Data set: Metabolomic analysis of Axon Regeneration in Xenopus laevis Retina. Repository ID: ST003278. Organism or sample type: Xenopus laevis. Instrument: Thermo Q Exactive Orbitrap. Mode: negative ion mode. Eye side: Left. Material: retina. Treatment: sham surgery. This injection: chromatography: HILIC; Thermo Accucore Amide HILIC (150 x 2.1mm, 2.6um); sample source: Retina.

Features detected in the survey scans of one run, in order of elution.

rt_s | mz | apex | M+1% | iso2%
791 | 171.8703 | 3.9e3 | - | -
791 | 179.8413 | 3.7e3 | - | -
791 | 157.8715 | 2.9e3 | - | -
791 | 146.9377 | 2.8e3 | - | -
791 | 192.9284 | 2.3e3 | - | -
791 | 87.7229 | 1.5e3 | - | -
794 | 180.9724 | 4.1e4 | - | -
794 | 218.0932 | 4.1e4 | - | -
794 | 92.9268 | 2.6e4 | - | -
794 | 94.9893 | 1.9e4 | - | -
794 | 248.9605 | 1.8e4 | - | -
794 | 93.0067 | 1.7e4 | - | -
794 | 94.9239 | 1.6e4 | - | -
794 | 170.9435 | 1.0e4 | - | -
794 | 118.9297 | 9.4e3 | - | -
794 | 469.7129 | 3.1e3 | - | -
794 | 186.9176 | 2.5e3 | - | -
794 | 114.9887 | 2.3e3 | - | -
794 | 203.8440 | 1.8e3 | - | -
794 | 87.7265 | 1.7e3 | - | -
796 | 789.5151 | 2.4e3 | - | -
798 | 193.8151 | 3.4e4 | - | -
798 | 210.0614 | 3.3e4 | - | -
798 | 136.8621 | 3.1e4 | - | -
798 | 205.8393 | 3.0e4 | - | -
798 | 207.8364 | 2.8e4 | - | -
798 | 158.8459 | 2.7e4 | - | -
798 | 223.8492 | 1.5e4 | - | -
798 | 187.8605 | 1.4e4 | - | -
798 | 258.0467 | 1.4e4 | - | -
798 | 136.8610 | 1.3e4 | - | -
798 | 441.6816 | 1.2e4 | - | -
798 | 163.8387 | 1.2e4 | - | -
798 | 127.0003 | 1.1e4 | - | -
798 | 159.8444 | 9.5e3 | - | -
798 | 381.1604 | 9.5e3 | - | -
798 | 209.8335 | 8.5e3 | - | -
798 | 248.9605 | 7.7e3 | - | -
798 | 119.0339 | 7.5e3 | - | -
798 | 437.6875 | 6.4e3 | - | -
